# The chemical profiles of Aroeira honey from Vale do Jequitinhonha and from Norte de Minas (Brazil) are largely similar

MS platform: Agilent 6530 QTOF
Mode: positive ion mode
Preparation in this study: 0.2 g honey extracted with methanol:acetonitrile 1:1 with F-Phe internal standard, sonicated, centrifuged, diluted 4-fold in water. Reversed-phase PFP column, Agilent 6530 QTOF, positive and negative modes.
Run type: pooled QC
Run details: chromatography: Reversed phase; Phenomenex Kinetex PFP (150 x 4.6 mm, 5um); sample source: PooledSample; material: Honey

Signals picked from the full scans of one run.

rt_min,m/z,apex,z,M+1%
1.46,203.054,2.6e3,-,-
1.46,110.071,1.9e3,-,-
1.47,152.056,1.2e3,-,-
1.48,116.931,1.6e3,-,-
1.48,152.979,1.4e3,-,-
1.56,279.159,2.0e3,-,-
1.56,232.133,1.9e3,-,-
1.58,152.982,1.2e3,-,-
1.63,140.959,2.0e3,-,-
1.68,122.965,2.1e3,-,-
1.68,109.944,1.4e3,-,-
1.68,122.097,4.0e3,-,-
1.68,122.968,1.9e3,-,-
1.70,273.186,1.3e3,-,-
1.70,113.060,1.2e3,-,-
1.72,100.957,1.4e3,-,-
1.72,124.039,1.1e3,-,-
1.72,193.928,1.1e3,-,-
1.74,127.038,1.7e3,-,-
1.76,138.964,3.6e3,-,-
1.76,151.029,1.2e3,-,-
1.77,273.183,2.1e3,-,-
1.78,140.957,1.6e3,-,-
1.78,123.116,1.1e3,-,-
1.79,297.239,1.5e3,-,-
1.79,156.924,1.1e3,-,-
1.80,105.935,1.2e3,-,-
1.81,371.316,1.1e3,-,-
1.82,315.156,1.5e3,-,-
1.82,109.944,1.1e3,-,-
1.83,179.070,2.0e3,-,-
1.83,167.033,1.7e3,-,-
1.83,129.056,1.2e3,-,-
1.84,244.942,1.9e3,-,-
1.84,331.318,1.1e3,-,-
1.84,127.039,1.9e3,-,-
1.85,152.903,2.0e3,-,-
1.86,329.173,1.7e3,-,-
1.88,315.160,1.4e3,-,-
1.88,134.942,1.1e3,-,-
1.91,241.944,2.0e3,-,-
1.91,133.064,1.4e3,-,-
1.94,156.929,1.2e3,-,-
1.96,198.930,1.2e3,-,-
1.98,242.944,4.9e3,-,-
1.98,393.294,1.5e3,1,30
1.99,240.943,2.3e3,-,-
2.00,109.945,1.4e3,-,-
2.00,111.045,1.4e3,-,-
2.03,140.958,1.7e3,-,-
2.04,152.981,1.7e3,-,-
2.05,250.087,1.2e3,-,-
2.05,122.054,1.1e3,-,-
2.06,136.931,4.7e3,-,-
2.07,161.981,2.2e3,-,-
2.07,178.883,1.4e3,-,-
2.07,141.002,1.2e3,-,-
2.08,102.944,4.6e3,-,-
2.08,146.960,3.5e3,-,-
2.08,143.056,2.8e3,-,-
2.08,393.296,2.0e3,-,-
2.08,128.024,1.9e3,-,-
2.08,204.889,1.8e3,-,-
2.08,110.975,1.5e3,-,-
2.08,192.934,1.4e3,-,-
2.08,265.023,1.4e3,-,-
2.08,155.019,1.4e3,-,-
2.08,144.056,1.2e3,-,-
2.09,188.912,4.8e3,-,-
2.09,108.963,4.4e3,-,-
2.09,214.915,4.3e3,-,-
2.09,112.972,4.2e3,-,-
2.09,173.935,3.4e3,-,-
2.09,199.942,2.9e3,-,-
2.09,180.902,2.7e3,-,-
2.09,200.939,1.8e3,-,-
2.09,116.996,1.8e3,-,-
2.09,104.941,1.8e3,-,-
2.09,174.967,1.8e3,-,-
2.09,234.936,1.7e3,-,-
2.09,143.970,1.7e3,-,-
2.09,129.003,1.6e3,-,-
2.09,154.969,1.6e3,-,-
2.09,110.959,1.5e3,-,-
2.09,223.990,1.4e3,-,-
2.09,113.007,1.3e3,-,-
2.09,164.903,1.2e3,-,-
2.09,124.939,1.1e3,-,-
2.09,194.929,1.1e3,-,-
2.09,265.025,1.1e3,-,-
2.10,101.977,4.5e3,-,-
2.10,181.903,3.8e3,-,-
2.10,168.895,2.4e3,-,-
2.10,179.902,2.0e3,-,-
2.10,190.911,1.9e3,-,-
2.10,156.959,1.7e3,-,-
2.10,166.896,1.5e3,-,-
2.10,148.954,1.5e3,-,-
2.10,249.045,1.4e3,-,-
2.10,139.974,1.4e3,-,-
2.10,347.134,1.3e3,-,-
2.10,203.932,1.3e3,-,-
2.10,214.961,1.2e3,-,-
2.10,231.033,1.2e3,-,-
2.10,441.297,1.2e3,-,-
2.10,141.958,1.1e3,-,-
2.10,145.013,1.1e3,-,-
2.11,172.873,4.3e3,-,-
2.11,167.895,1.9e3,-,-
2.11,154.906,1.3e3,-,-
2.11,129.023,1.2e3,-,-
2.11,166.959,3.3e3,-,-
2.11,100.955,2.7e3,-,-
2.11,429.239,1.7e3,-,-
2.11,174.871,1.3e3,-,-
2.12,118.919,4.5e3,-,-
2.12,133.928,2.1e3,-,-
2.12,104.009,1.6e3,-,-
2.13,138.964,2.9e3,-,-
2.14,122.966,2.1e3,-,-
2.14,381.144,1.9e3,-,-
2.14,167.034,1.5e3,-,-
2.14,125.927,1.1e3,-,-
2.15,109.944,2.1e3,-,-
2.15,109.102,1.5e3,-,-
2.15,137.964,1.1e3,-,-
2.15,113.060,1.1e3,-,-
2.16,391.285,3.7e3,-,-
2.16,122.096,3.0e3,-,-
2.16,118.087,1.8e3,-,-
2.16,274.140,1.4e3,-,-
2.16,353.303,1.1e3,-,-
2.16,238.118,1.1e3,-,-
2.17,203.053,2.4e3,-,-
2.17,140.957,1.7e3,-,-
2.17,116.932,1.2e3,-,-
2.18,127.039,1.4e3,-,-
2.18,122.052,1.3e3,-,-
2.18,112.956,1.1e3,-,-
2.19,134.892,1.4e3,-,-
2.20,100.934,1.4e3,-,-
2.21,565.347,1.5e3,-,-
2.21,309.169,1.1e3,-,-
2.22,457.272,2.8e3,-,-
2.22,579.363,1.4e3,-,-
2.22,130.006,1.2e3,-,-
2.23,266.843,3.6e3,-,-
2.24,292.845,4.5e3,-,-
2.24,276.872,2.6e3,-,-
2.24,526.758,2.3e3,-,-
2.24,258.899,2.2e3,-,-
2.24,442.796,2.1e3,-,-
2.24,426.824,2.1e3,-,-
2.24,510.782,1.4e3,-,-
2.24,500.756,1.2e3,-,-
2.24,338.845,1.2e3,-,-
2.24,736.660,1.1e3,-,-
2.24,485.301,1.1e3,-,-
2.25,280.818,4.9e3,-,-
2.25,336.845,4.0e3,-,-
2.25,212.851,3.2e3,-,-
2.25,432.766,1.5e3,-,-
2.25,516.731,1.2e3,-,-
2.25,434.767,1.1e3,-,-
2.26,409.271,2.3e3,1,33
2.26,961.963,1.1e3,-,-
2.27,369.277,1.2e3,-,-
2.27,960.974,1.6e3,-,-
2.27,231.990,1.4e3,-,-
2.28,202.069,3.9e3,-,-
2.28,144.065,3.6e3,-,-
2.28,356.085,2.6e3,-,-
2.29,175.119,1.3e3,-,-
2.30,288.110,4.1e3,-,-
2.30,128.951,2.4e3,-,-
2.30,349.158,1.7e3,-,-
2.30,220.108,1.5e3,-,-
2.30,113.964,1.4e3,-,-
2.30,270.096,1.3e3,-,-
2.30,542.146,1.3e3,-,-
2.30,189.160,1.2e3,-,-
2.30,140.954,1.1e3,-,-
2.31,224.114,4.9e3,-,-
2.31,176.092,4.8e3,-,-
2.31,156.077,4.1e3,-,-
2.31,190.098,2.7e3,-,-
2.31,320.136,2.3e3,-,-
2.31,340.114,2.2e3,-,-
2.31,254.118,1.4e3,-,-
2.31,166.959,1.3e3,-,-
2.32,116.977,4.7e3,-,-
2.32,480.182,4.6e3,1,34
2.32,312.128,4.4e3,-,-
2.32,256.130,3.6e3,-,-
2.32,136.931,3.0e3,-,-
2.32,337.173,2.7e3,-,-
2.32,236.112,2.6e3,-,-
2.32,152.979,1.4e3,-,-
2.32,393.293,1.1e3,-,-
2.32,329.174,1.1e3,-,-
